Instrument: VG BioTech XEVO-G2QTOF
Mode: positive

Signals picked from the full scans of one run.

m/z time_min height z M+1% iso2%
217.110 12.47 3.6e2 - - -
289.143 12.47 3.9e2 - - -
170.097 12.48 4.6e2 - - -
233.078 12.48 4.4e2 - - -
182.192 12.48 4.7e2 - - -
112.088 12.49 3.9e2 - - -
375.215 12.49 6.4e2 - - -
171.149 12.49 5.0e2 - - -
249.205 12.49 3.5e2 - - -
279.098 12.49 6.0e2 - - -
229.140 12.50 6.0e2 - - -
354.284 12.50 3.6e2 - - -
207.162 12.50 2.9e2 - - -
233.077 12.51 3.5e2 - - -
249.208 12.51 3.7e2 - - -
233.081 12.51 3.6e2 - - -
415.284 12.51 3.9e2 - - -
359.245 12.51 3.0e2 - - -
229.139 12.52 3.8e2 - - -
158.097 12.52 3.4e2 - - -
102.128 12.52 3.7e2 - - -
217.105 12.52 5.9e2 - - -
174.126 12.52 3.2e2 1 21 -
199.179 12.52 2.7e2 - - -
429.240 12.52 5.8e2 - - -
359.234 12.53 3.4e2 - - -
289.140 12.53 3.0e2 - - -
182.189 12.53 4.3e2 - - -
287.169 12.53 4.1e2 1 27 -
257.133 12.53 3.6e2 - - -
231.098 12.53 3.5e2 - - -
174.128 12.53 4.1e2 - - -
233.079 12.53 3.0e2 - - -
251.184 12.54 3.0e2 - - -
391.283 12.54 2.9e2 - - -
375.217 12.54 6.5e2 - - -
215.126 12.54 6.2e2 - - -
189.056 12.54 3.1e2 - - -
233.075 12.55 3.2e2 - - -
102.126 12.55 2.7e2 - - -
368.305 12.55 3.9e2 - - -
338.337 12.55 3.1e2 - - -
368.299 12.56 4.7e2 - - -
234.010 12.56 3.4e2 - - -
173.077 12.56 2.7e2 - - -
391.289 12.56 2.7e2 - - -
249.207 12.57 4.3e2 - - -
354.285 12.57 2.7e2 - - -
289.143 12.57 4.7e2 - - -
171.147 12.57 3.0e2 - - -
105.954 12.57 4.7e2 - - -
279.091 12.58 5.9e2 - - -
236.027 12.58 5.7e2 - - -
145.986 12.58 3.4e2 - - -
290.075 12.58 3.1e2 - - -
279.096 12.58 5.1e2 - - -
174.126 12.58 4.5e2 - - -
102.091 12.58 2.9e2 - - -
236.030 12.58 6.1e2 - - -
192.986 12.58 3.3e2 - - -
196.064 12.58 2.9e2 - - -
289.144 12.58 3.0e2 - - -
130.159 12.59 6.2e2 - - -
429.243 12.59 4.7e2 - - -
233.083 12.59 3.2e2 - - -
215.122 12.59 4.9e2 - - -
206.018 12.59 4.4e2 - - -
174.130 12.59 4.2e2 - - -
217.103 12.59 4.5e2 - - -
368.305 12.59 3.2e2 - - -
429.235 12.60 4.4e2 1 26 -
171.149 12.60 4.3e2 - - -
158.096 12.60 3.2e2 - - -
238.027 12.60 3.0e2 - - -
368.299 12.60 4.1e2 - - -
170.096 12.60 3.4e2 - - -
249.207 12.61 3.7e2 - - -
354.284 12.61 2.9e2 - - -
182.189 12.61 6.6e2 - - -
327.191 12.61 2.7e2 - - -
170.100 12.61 2.8e2 - - -
190.991 12.62 4.0e2 - - -
229.141 12.62 6.1e2 - - -
102.091 12.62 3.5e2 - - -
101.074 12.62 3.0e2 - - -
170.095 12.62 3.7e2 - - -
547.357 12.62 3.1e2 - - -
232.013 12.63 4.0e2 - - -
139.913 12.63 3.2e2 - - -
103.958 12.63 2.8e2 - - -
257.135 12.63 2.7e2 - - -
399.309 12.63 2.7e2 - - -
174.129 12.63 3.2e2 - - -
359.245 12.64 4.7e2 - - -
413.271 12.64 3.1e2 - - -
182.195 12.65 3.7e2 - - -
231.097 12.65 3.6e2 - - -
331.207 12.65 3.1e2 - - -
257.138 12.65 3.1e2 - - -
173.077 12.66 5.4e2 - - -
274.873 12.66 4.6e2 - - -
234.019 12.67 2.7e2 - - -
375.215 12.67 5.5e2 - - -
258.900 12.67 3.5e2 - - -
459.309 12.67 3.3e2 - - -
233.081 12.67 3.1e2 - - -
290.846 12.67 3.4e2 - - -
190.912 12.67 3.3e2 - - -
503.330 12.67 2.7e2 - - -
174.126 12.68 3.3e2 - - -
422.304 12.68 2.9e2 - - -
234.014 12.68 2.8e2 - - -
289.140 12.68 3.4e2 - - -
231.100 12.69 4.5e2 - - -
280.251 12.69 3.0e2 - - -
174.129 12.69 2.8e2 - - -
368.300 12.70 6.1e2 - - -
274.875 12.70 5.7e2 - - -
249.204 12.70 4.6e2 - - -
170.097 12.70 3.4e2 - - -
171.151 12.70 3.2e2 - - -
290.846 12.70 3.0e2 - - -
206.887 12.71 6.1e2 - - -
258.902 12.71 4.3e2 - - -
229.138 12.71 3.2e2 - - -
245.115 12.71 5.6e2 - - -
249.213 12.71 3.2e2 - - -
101.073 12.71 3.9e2 - - -
409.268 12.71 2.9e2 - - -
207.160 12.72 2.7e2 - - -
371.259 12.72 3.5e2 - - -
366.373 12.72 2.8e2 - - -
258.897 12.72 2.7e2 - - -
101.071 12.73 5.2e2 - - -
112.085 12.73 3.7e2 - - -
234.018 12.73 2.7e2 - - -
338.342 12.73 2.9e2 - - -
190.912 12.73 5.6e2 - - -
290.850 12.74 4.6e2 - - -
280.247 12.74 4.0e2 - - -
139.918 12.74 3.5e2 - - -
124.923 12.74 3.1e2 - - -
408.367 12.74 3.0e2 - - -
750.523 12.74 3.1e2 - - -
231.096 12.74 2.7e2 - - -
750.533 12.75 3.0e2 - - -
171.150 12.75 3.8e2 - - -
229.141 12.75 3.4e2 - - -
287.160 12.75 5.4e2 - - -
158.097 12.75 3.7e2 - - -
701.407 12.76 3.8e2 - - -
231.100 12.76 4.5e2 - - -
375.214 12.76 4.0e2 - - -
233.078 12.76 4.0e2 - - -
215.126 12.76 3.6e2 - - -
452.397 12.76 5.0e2 - - -
750.521 12.76 3.8e2 - - -
280.250 12.76 5.5e2 - - -
289.144 12.76 3.3e2 - - -
238.201 12.76 3.2e2 - - -
238.206 12.77 3.8e2 - - -
422.305 12.77 3.0e2 - - -
368.306 12.77 6.1e2 - - -
249.205 12.77 4.6e2 - - -
232.014 12.77 5.3e2 - - -
103.956 12.78 5.3e2 - - -
132.531 12.78 5.1e2 - - -
101.965 12.78 4.2e2 - - -
182.023 12.78 3.1e2 - - -
228.010 12.78 2.9e2 - - -
172.988 12.78 2.8e2 - - -
102.035 12.78 2.7e2 - - -
195.123 12.78 6.5e2 - - -
453.784 12.78 3.7e2 - - -
381.081 12.78 3.4e2 - - -
116.070 12.78 4.1e2 - - -
453.791 12.78 2.9e2 - - -
167.523 12.78 4.2e2 - - -
180.004 12.78 3.3e2 - - -
354.933 12.79 4.7e2 - - -
226.012 12.79 3.3e2 - - -
295.885 12.79 6.2e2 - - -
332.913 12.79 4.4e2 - - -
278.898 12.79 3.3e2 - - -
221.993 12.79 2.9e2 - - -
156.990 12.79 6.5e2 - - -
151.035 12.79 5.9e2 - - -
202.995 12.79 5.3e2 - - -
117.960 12.79 4.7e2 - - -
159.007 12.79 3.7e2 - - -
203.976 12.79 3.2e2 - - -
138.981 12.79 3.2e2 - - -
167.013 12.79 3.2e2 - - -
265.892 12.79 3.0e2 - - -
204.992 12.79 2.9e2 - - -
263.898 12.79 2.8e2 - - -
147.076 12.79 5.9e2 - - -
341.911 12.79 3.2e2 - - -
125.986 12.79 4.8e2 - - -
172.984 12.79 4.7e2 - - -
113.518 12.79 3.6e2 - - -
200.995 12.79 3.3e2 - - -
419.821 12.79 3.1e2 - - -
261.895 12.79 2.7e2 - - -
115.964 12.80 5.7e2 - - -
260.888 12.80 5.1e2 - - -
149.987 12.80 4.9e2 - - -
494.805 12.80 4.1e2 - - -
153.995 12.80 3.4e2 - - -
276.900 12.80 2.7e2 - - -
179.996 12.80 5.0e2 - - -
258.865 12.80 4.0e2 - - -
138.972 12.80 3.4e2 - - -
340.916 12.80 3.1e2 - - -
305.895 12.80 3.1e2 - - -
180.969 12.80 3.1e2 - - -
494.822 12.80 3.0e2 - - -
102.033 12.80 2.9e2 - - -
167.999 12.80 3.3e2 - - -
203.970 12.80 3.0e2 - - -
458.830 12.80 2.9e2 - - -
138.995 12.80 5.3e2 - - -
308.886 12.80 3.1e2 - - -
462.821 12.80 3.0e2 - - -
174.956 12.80 2.9e2 - - -
170.469 12.80 3.9e2 2 38 -
175.124 12.80 3.6e2 - - -
328.892 12.80 3.6e2 - - -
285.896 12.80 3.0e2 - - -
184.962 12.81 6.5e2 - - -
241.884 12.81 3.8e2 - - -
225.986 12.81 3.4e2 - - -
247.941 12.81 3.2e2 - - -
285.910 12.81 2.9e2 - - -
271.895 12.81 6.5e2 - - -
142.961 12.81 5.7e2 - - -
494.815 12.81 4.5e2 - - -
282.910 12.81 2.9e2 - - -
130.008 12.81 4.2e2 - - -
172.956 12.81 3.0e2 - - -
168.483 12.81 2.9e2 - - -
187.957 12.81 5.3e2 - - -
156.992 12.81 4.7e2 - - -
165.982 12.81 3.3e2 - - -
313.909 12.81 3.2e2 - - -
153.011 12.81 2.9e2 - - -
148.470 12.81 2.8e2 - - -
201.985 12.81 3.5e2 - - -
299.922 12.81 3.0e2 - - -
273.892 12.81 2.8e2 - - -
199.974 12.81 2.8e2 - - -
275.890 12.81 6.6e2 - - -
158.003 12.81 6.0e2 - - -
145.959 12.81 3.4e2 - - -
272.897 12.81 3.0e2 - - -
146.984 12.81 2.9e2 - - -
156.989 12.82 5.5e2 - - -
273.899 12.82 3.0e2 - - -
137.962 12.82 4.8e2 - - -
181.985 12.82 3.6e2 - - -
146.972 12.82 3.4e2 - - -
149.988 12.82 5.7e2 - - -
148.974 12.82 3.1e2 - - -
282.916 12.82 2.8e2 - - -
259.888 12.82 2.7e2 - - -
306.894 12.82 3.6e2 - - -
200.995 12.82 6.1e2 - - -
183.961 12.82 4.9e2 - - -
200.971 12.82 4.1e2 - - -
258.861 12.82 3.3e2 - - -
127.458 12.82 3.2e2 - - -
224.989 12.83 5.2e2 - - -
304.897 12.83 4.6e2 - - -
180.988 12.83 4.1e2 - - -
146.976 12.83 5.1e2 - - -
227.984 12.83 3.6e2 - - -
168.001 12.84 4.8e2 - - -
183.965 12.84 5.4e2 - - -
270.887 12.84 5.3e2 - - -
170.469 12.84 5.1e2 2 26 -
145.931 12.84 5.1e2 - - -
155.995 12.84 3.1e2 - - -
200.974 12.84 5.0e2 - - -
206.434 12.84 3.7e2 - - -
276.897 12.84 3.5e2 - - -
172.952 12.84 3.0e2 - - -
156.971 12.84 4.3e2 - - -
200.993 12.85 5.4e2 - - -
117.935 12.85 3.7e2 - - -
137.962 12.85 3.2e2 - - -
130.008 12.85 3.0e2 - - -
172.958 12.85 4.7e2 - - -
149.956 12.85 5.7e2 - - -
241.886 12.85 3.9e2 - - -
108.962 12.85 2.9e2 - - -
302.898 12.85 3.3e2 - - -
128.971 12.85 3.0e2 - - -
153.957 12.85 4.5e2 - - -
111.986 12.85 4.3e2 - - -
328.886 12.85 4.0e2 - - -
168.485 12.86 3.6e2 - - -
241.882 12.86 3.2e2 - - -
341.921 12.86 3.0e2 - - -
270.880 12.86 2.7e2 - - -
145.929 12.86 5.0e2 - - -
183.961 12.86 3.2e2 - - -
201.976 12.86 3.1e2 - - -
152.998 12.86 2.7e2 - - -
156.991 12.86 3.8e2 - - -
153.958 12.86 3.4e2 - - -
299.919 12.87 3.2e2 1 29 -
241.887 12.87 3.7e2 - - -
117.936 12.87 4.1e2 - - -
408.783 12.87 2.8e2 - - -
187.961 12.87 3.6e2 - - -
186.989 12.87 2.9e2 - - -
186.984 12.88 6.0e2 - - -
167.999 12.88 3.3e2 - - -
224.991 12.88 3.0e2 - - -
176.972 12.88 4.5e2 - - -
294.861 12.88 4.0e2 - - -
114.971 12.88 5.3e2 - - -
112.955 12.88 4.3e2 - - -
178.993 12.88 3.9e2 - - -
154.967 12.89 5.6e2 - - -
114.967 12.89 5.1e2 - - -
149.953 12.89 4.0e2 - - -
203.971 12.89 6.6e2 - - -
300.895 12.89 5.2e2 - - -
131.930 12.89 5.2e2 - - -
200.977 12.89 4.6e2 - - -
512.822 12.89 6.4e2 - - -
320.874 12.89 3.9e2 - - -
197.979 12.89 3.2e2 - - -
176.961 12.90 4.3e2 - - -
168.482 12.90 3.7e2 - - -
138.995 12.90 4.3e2 - - -
131.968 12.90 2.9e2 - - -
155.991 12.90 2.8e2 - - -
195.997 12.90 3.5e2 - - -
175.954 12.90 3.0e2 - - -
127.965 12.90 2.8e2 - - -
299.916 12.90 4.7e2 - - -
187.958 12.90 4.2e2 - - -
276.894 12.91 5.0e2 - - -
152.994 12.91 4.3e2 - - -
180.993 12.91 6.4e2 1 21 -
146.973 12.91 4.8e2 - - -
195.990 12.91 4.6e2 - - -
197.990 12.91 3.0e2 - - -
111.968 12.91 2.8e2 - - -
241.887 12.91 3.1e2 - - -
153.982 12.91 3.5e2 - - -
117.937 12.92 3.3e2 - - -
186.978 12.92 5.0e2 - - -
138.989 12.92 3.5e2 - - -
160.967 12.92 2.7e2 - - -
155.991 12.92 5.2e2 - - -
201.979 12.92 2.7e2 - - -
236.938 12.93 2.7e2 - - -
187.961 12.93 3.3e2 - - -
300.892 12.93 3.1e2 - - -
304.894 12.93 4.3e2 - - -
512.824 12.93 3.3e2 - - -
145.984 12.93 3.1e2 - - -
276.898 12.93 3.4e2 - - -
156.993 12.93 3.2e2 - - -
137.966 12.94 2.8e2 - - -
165.980 12.94 2.7e2 - - -
186.986 12.94 5.0e2 - - -
149.957 12.94 4.5e2 - - -
117.935 12.94 3.7e2 - - -
143.960 12.95 5.0e2 - - -
303.884 12.95 4.8e2 - - -
140.997 12.95 3.9e2 - - -
246.860 12.95 4.1e2 - - -
167.998 12.95 3.0e2 - - -
299.917 12.95 3.1e2 - - -
176.972 12.95 4.5e2 - - -
148.471 12.95 4.4e2 - - -
127.458 12.95 2.9e2 - - -
153.008 12.95 2.7e2 - - -
111.969 12.95 3.6e2 - - -
363.788 12.95 3.5e2 - - -
131.965 12.95 2.8e2 - - -
137.963 12.96 3.0e2 - - -
512.817 12.96 2.8e2 - - -
206.435 12.96 3.3e2 - - -
112.518 12.96 3.0e2 - - -
127.968 12.96 3.2e2 - - -
138.993 12.97 3.1e2 - - -
127.456 12.97 3.0e2 - - -
276.895 12.97 2.8e2 - - -
256.892 12.97 2.8e2 - - -
128.972 12.97 3.4e2 - - -
111.525 12.97 2.7e2 - - -
303.888 12.97 6.3e2 - - -
186.982 12.97 4.3e2 - - -
159.959 12.97 3.0e2 - - -
275.889 12.98 3.8e2 - - -
